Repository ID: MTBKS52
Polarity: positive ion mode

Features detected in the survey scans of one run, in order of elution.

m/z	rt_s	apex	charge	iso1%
115.966	666	2.7e1	-	-
101.009	667	7.1e0	-	-
112.966	668	1.4e1	-	-
156.970	668	7.1e0	-	-
113.016	668	1.8e1	-	-
138.975	668	9.1e0	-	-
102.098	669	8.1e0	-	-
128.954	669	4.1e1	-	-
139.992	670	4.2e1	-	-
184.983	670	2.9e1	-	-
282.912	670	8.1e0	-	-
258.890	670	1.1e1	-	-
130.970	671	3.1e1	-	-
505.267	671	2.2e1	-	-
100.015	671	1.6e1	-	-
505.259	671	2.5e1	-	-
334.251	671	1.8e1	-	-
144.983	671	9.1e0	-	-
117.962	672	1.3e1	-	-
114.969	672	8.9e0	-	-
521.347	673	5.7e1	-	-
102.094	673	1.0e1	-	-
241.888	673	3.0e1	-	-
130.966	673	2.9e1	-	-
142.995	673	1.2e1	-	-
223.987	673	1.0e1	-	-
201.003	674	1.0e1	-	-
479.307	674	3.9e1	-	-
130.008	674	8.1e0	-	-
158.004	675	1.0e1	-	-
114.974	675	9.1e0	-	-
154.993	676	2.7e1	-	-
154.997	676	2.7e1	-	-
184.993	677	2.3e1	-	-
287.636	677	9.1e0	-	-
147.968	677	6.1e0	-	-
258.892	678	1.4e1	-	-
143.961	679	2.8e1	-	-
182.981	679	2.7e1	-	-
159.968	680	9.1e0	-	-
153.986	680	8.1e0	-	-
632.200	680	3.4e1	-	-
561.284	680	2.5e1	-	-
142.989	680	8.8e0	-	-
637.206	681	2.0e1	-	-
111.982	681	1.9e1	-	-
535.235	681	9.1e0	-	-
354.271	681	1.9e1	-	-
140.962	681	9.2e0	-	-
159.964	682	9.1e0	-	-
602.273	682	7.1e0	-	-
497.318	682	3.5e1	-	-
568.246	682	1.3e1	-	-
184.988	683	2.9e1	-	-
261.228	683	2.5e1	-	-
337.277	683	1.8e1	-	-
532.342	683	2.6e1	-	-
537.307	684	2.0e1	-	-
145.956	684	1.6e1	-	-
145.928	685	9.1e0	-	-
157.002	685	7.2e0	-	-
110.519	685	7.1e0	-	-
130.972	687	2.5e1	-	-
101.508	687	8.1e0	-	-
111.979	687	9.5e0	-	-
144.991	688	1.1e1	-	-
115.967	688	2.9e1	-	-
258.894	688	7.4e0	-	-
245.876	689	7.3e0	-	-
200.999	689	7.1e0	-	-
112.519	690	1.9e1	-	-
100.013	690	1.4e1	-	-
412.218	690	1.4e1	-	-
142.990	690	9.8e0	-	-
559.174	690	6.3e0	-	-
110.019	691	5.2e1	-	-
165.986	691	9.7e0	-	-
542.320	691	7.1e0	-	-
471.142	692	1.2e1	-	-
102.094	692	9.1e0	-	-
333.250	692	3.6e1	-	-
117.961	692	1.3e1	-	-
128.955	693	3.3e1	-	-
101.010	693	1.0e1	-	-
507.275	693	2.6e1	1	35
452.238	693	2.1e1	-	-
241.889	693	2.0e1	-	-
288.630	694	1.0e1	-	-
143.003	694	6.7e0	-	-
101.513	695	1.1e1	-	-
144.987	696	8.5e0	-	-
223.991	696	1.0e1	-	-
617.257	697	7.1e0	-	-
115.966	697	3.2e1	-	-
143.960	697	3.1e1	-	-
286.127	697	1.3e1	-	-
538.319	698	1.6e1	-	-
355.286	698	1.1e1	-	-
159.967	698	9.1e0	-	-
261.230	698	4.4e1	-	-
497.320	698	2.1e1	-	-
313.919	698	9.1e0	-	-
634.217	699	1.2e1	-	-
309.212	699	1.1e1	-	-
112.516	699	2.5e1	-	-
101.509	701	1.1e1	-	-
159.964	701	1.1e1	-	-
245.879	701	7.1e0	-	-
111.521	701	3.2e1	-	-
128.952	701	2.9e1	-	-
144.990	701	1.1e1	-	-
101.070	702	1.5e1	-	-
112.522	703	1.2e1	-	-
142.989	703	1.0e1	-	-
279.232	703	4.8e1	-	-
130.969	703	2.5e1	-	-
130.009	703	7.1e0	-	-
597.310	704	3.3e1	-	-
523.284	704	9.1e0	-	-
598.327	704	1.2e1	-	-
102.095	705	1.2e1	-	-
337.282	705	5.8e1	-	-
182.978	705	2.4e1	-	-
115.963	705	2.3e1	-	-
241.890	706	3.0e1	-	-
112.517	706	2.1e1	-	-
223.989	706	1.3e1	-	-
140.964	706	1.2e1	-	-
110.521	707	7.1e0	-	-
142.958	707	6.4e0	-	-
111.524	707	3.3e1	-	-
140.996	708	2.7e1	-	-
101.010	708	1.0e1	-	-
522.289	708	5.0e1	-	-
101.073	708	1.5e1	-	-
258.897	708	1.2e1	-	-
478.308	708	9.1e0	-	-
110.019	709	4.2e1	-	-
113.016	709	2.6e1	-	-
337.144	709	9.1e0	-	-
147.968	709	9.1e0	-	-
128.957	710	2.1e1	-	-
243.885	711	1.1e1	-	-
115.970	711	2.8e1	-	-
156.991	711	1.5e1	-	-
313.904	711	7.1e0	-	-
223.990	712	1.2e1	-	-
169.982	713	1.3e1	-	-
171.994	713	7.1e0	-	-
112.967	713	2.1e1	-	-
496.343	714	3.1e1	-	-
101.071	714	1.3e1	-	-
154.992	714	3.4e1	1	9
243.891	715	2.0e1	-	-
100.010	715	1.2e1	-	-
165.990	715	1.5e1	-	-
101.507	715	1.1e1	-	-
282.910	716	8.1e0	-	-
184.985	716	3.7e1	-	-
156.984	716	1.2e1	-	-
128.954	717	2.9e1	-	-
111.981	717	1.2e1	-	-
159.973	717	1.1e1	-	-
142.994	717	9.0e0	-	-
102.089	717	8.1e0	-	-
149.955	717	7.3e0	-	-
113.968	718	4.3e1	-	-
616.474	718	2.1e1	-	-
137.965	718	1.1e1	-	-
243.886	719	1.7e1	-	-
616.461	719	2.1e1	-	-
313.247	720	2.5e1	-	-
130.967	720	1.9e1	-	-
467.364	720	1.3e1	-	-
114.015	720	8.1e0	-	-
349.298	720	1.4e1	-	-
572.441	721	3.4e1	-	-
153.980	721	1.0e1	-	-
511.382	721	2.6e1	-	-
140.993	722	2.2e1	-	-
111.983	722	1.3e1	-	-
528.413	722	5.6e1	1	24
454.382	722	3.7e1	-	-
498.406	722	2.2e1	-	-
512.412	723	2.4e1	-	-
102.094	723	1.1e1	-	-
313.242	723	4.5e1	-	-
468.388	723	4.1e1	-	-
184.988	723	4.1e1	-	-
441.367	723	3.3e1	-	-
241.887	723	2.8e1	-	-
245.882	723	7.1e0	-	-
423.336	724	5.0e1	-	-
291.258	724	4.5e1	-	-
467.356	724	2.6e1	-	-
138.972	724	1.3e1	-	-
100.961	725	7.0e0	-	-
158.964	725	5.1e1	-	-
159.964	725	1.6e1	-	-
178.995	725	1.2e1	-	-
352.310	726	2.1e1	-	-
169.979	726	9.1e0	-	-
139.990	726	5.7e1	-	-
101.508	726	1.0e1	-	-
125.970	726	9.1e0	-	-
140.958	726	8.1e0	-	-
182.973	727	3.1e1	-	-
161.108	727	6.1e0	-	-
371.279	727	2.0e1	-	-
114.015	727	7.7e0	-	-
393.327	728	1.2e1	-	-
111.972	728	1.4e1	-	-
141.960	729	5.7e1	-	-
130.968	729	2.0e1	-	-
350.335	729	1.2e1	-	-
415.308	729	2.6e1	-	-
327.252	729	1.2e1	-	-
143.960	730	4.6e1	-	-
380.344	730	2.7e1	-	-
262.147	730	1.4e1	-	-
159.974	731	1.8e1	-	-
277.187	731	3.9e1	-	-
140.999	732	2.5e1	-	-
101.073	732	1.4e1	-	-
112.965	732	1.0e1	-	-
284.919	732	9.1e0	-	-
128.954	733	2.8e1	-	-
182.991	733	2.4e1	-	-
102.096	733	7.9e0	-	-
484.398	733	1.0e1	-	-
572.466	733	8.1e0	-	-
178.991	733	8.1e0	-	-
579.305	735	3.7e1	-	-
115.970	735	2.8e1	-	-
223.993	735	1.8e1	-	-
113.966	736	5.8e1	-	-
327.256	736	1.2e1	-	-
144.992	736	9.1e0	-	-
349.298	737	1.5e1	-	-
522.360	737	5.5e1	-	-
498.396	738	8.2e0	-	-
272.880	738	7.1e0	-	-
144.987	738	1.8e1	-	-
101.068	738	1.3e1	-	-
396.340	738	7.4e0	-	-
100.961	739	7.1e0	-	-
100.013	740	1.9e1	-	-
101.010	740	9.1e0	-	-
153.968	740	9.1e0	-	-
182.197	740	8.1e0	-	-
114.019	740	7.2e0	-	-
115.967	740	2.9e1	-	-
117.960	740	1.5e1	-	-
102.129	740	7.1e0	-	-
178.998	740	7.1e0	-	-
158.967	742	5.2e1	-	-
112.519	742	2.8e1	-	-
186.971	744	3.9e1	-	-
241.893	744	2.7e1	-	-
101.970	744	6.1e0	-	-
158.962	745	4.7e1	-	-
101.010	745	1.3e1	-	-
100.954	745	8.1e0	-	-
184.985	746	4.9e1	-	-
110.525	746	7.1e0	-	-
644.472	748	8.1e0	-	-
159.971	748	1.2e1	-	-
158.965	749	5.3e1	-	-
130.968	749	1.9e1	-	-
178.992	749	1.0e1	-	-
243.890	750	2.3e1	-	-
108.969	750	7.3e0	-	-
142.987	751	1.3e1	-	-
473.331	751	7.1e0	-	-
272.882	751	6.1e0	-	-
245.878	752	8.1e0	-	-
556.444	753	1.3e1	-	-
183.974	753	1.0e1	-	-
522.362	754	5.6e1	-	-
201.016	754	7.0e0	-	-
158.003	755	1.5e1	-	-
101.508	755	1.2e1	-	-
182.968	755	3.5e1	-	-
101.011	755	1.4e1	-	-
100.012	755	1.4e1	-	-
258.891	755	1.2e1	-	-
100.965	756	7.1e0	-	-
158.966	756	4.8e1	-	-
182.972	756	3.6e1	-	-
140.997	756	3.1e1	-	-
495.386	756	9.7e0	-	-
241.888	757	2.6e1	-	-
205.087	757	8.1e0	-	-
117.964	757	1.8e1	-	-
128.957	757	1.7e1	-	-
354.941	757	7.1e0	-	-
178.991	759	1.4e1	-	-
165.990	759	2.0e1	-	-
130.969	759	1.2e1	-	-
242.897	759	8.1e0	-	-
468.394	760	1.7e1	-	-
142.989	760	1.4e1	-	-
138.977	760	1.3e1	-	-
125.967	760	1.2e1	-	-
158.007	760	1.1e1	-	-
142.997	761	1.2e1	-	-
424.361	761	1.1e1	-	-
313.907	761	7.7e0	-	-
274.870	762	1.1e1	-	-
256.914	762	9.1e0	-	-
144.991	762	8.1e0	-	-
113.965	762	5.3e1	-	-
243.894	762	2.6e1	-	-
113.017	763	3.6e1	-	-
430.334	763	8.0e0	-	-
110.019	763	4.4e1	-	-
111.981	763	1.5e1	-	-
363.324	763	8.2e0	-	-
101.512	764	1.1e1	-	-
108.960	764	8.1e0	-	-
115.968	765	3.6e1	-	-
137.968	765	2.0e1	-	-
512.428	765	1.2e1	-	-
100.956	765	7.1e0	-	-
101.010	765	8.1e0	-	-
154.980	766	1.8e1	-	-
115.965	766	4.2e1	-	-
143.963	767	5.1e1	-	-
182.968	767	3.2e1	-	-
153.963	767	7.9e0	-	-
429.321	768	3.2e1	-	-
100.014	768	1.9e1	-	-
141.964	769	5.7e1	-	-
223.992	769	2.2e1	-	-
410.373	769	7.1e0	-	-
140.957	770	1.3e1	-	-
184.988	770	4.8e1	-	-
141.986	770	3.1e1	-	-
100.962	771	7.1e0	-	-
113.966	772	3.9e1	-	-
258.902	772	1.8e1	-	-
385.307	772	1.7e1	-	-
528.405	772	7.1e0	-	-
128.951	772	1.7e1	-	-
117.958	772	1.4e1	-	-
509.289	772	7.1e0	-	-
243.888	773	3.0e1	-	-
128.956	773	1.9e1	-	-
408.363	773	1.9e1	-	-
140.999	774	3.3e1	-	-
243.891	774	2.9e1	-	-
363.322	774	1.7e1	-	-
570.455	774	6.1e0	-	-
385.297	774	2.1e1	-	-
335.260	774	8.1e0	-	-
182.968	775	3.8e1	-	-
363.315	775	2.2e1	-	-
145.957	775	2.2e1	-	-
468.396	775	1.2e1	-	-
111.981	775	1.2e1	-	-
125.971	775	1.1e1	-	-
340.378	775	1.0e1	-	-
178.999	776	8.7e0	-	-
380.342	776	9.1e0	-	-
110.521	776	8.3e0	-	-
241.887	777	2.8e1	-	-
101.071	777	1.4e1	-	-
144.980	777	1.2e1	-	-
313.910	777	1.1e1	-	-
158.004	777	8.1e0	-	-
337.276	777	4.9e1	-	-
165.990	777	1.9e1	-	-
424.387	777	1.1e1	-	-
113.965	778	3.6e1	-	-
394.361	778	9.1e0	-	-
165.985	778	1.9e1	-	-
142.988	778	1.2e1	-	-
102.508	778	9.1e0	-	-
130.971	779	1.4e1	-	-
512.401	779	9.1e0	-	-
143.964	779	5.2e1	-	-
101.077	779	1.4e1	-	-
245.883	779	1.3e1	-	-
178.990	779	1.0e1	-	-
338.278	780	1.8e1	-	-
112.960	780	1.4e1	-	-
153.956	780	9.1e0	-	-
124.963	780	7.1e0	-	-
156.995	781	1.4e1	-	-
117.963	781	1.6e1	-	-
313.913	781	9.1e0	-	-
282.916	781	8.1e0	-	-
185.985	782	1.2e1	-	-
223.993	783	2.2e1	-	-
408.372	783	1.6e1	-	-
350.324	783	7.8e0	-	-
101.966	783	1.0e1	-	-
341.271	784	1.2e1	-	-
243.886	784	3.5e1	1	29
137.965	784	1.4e1	-	-
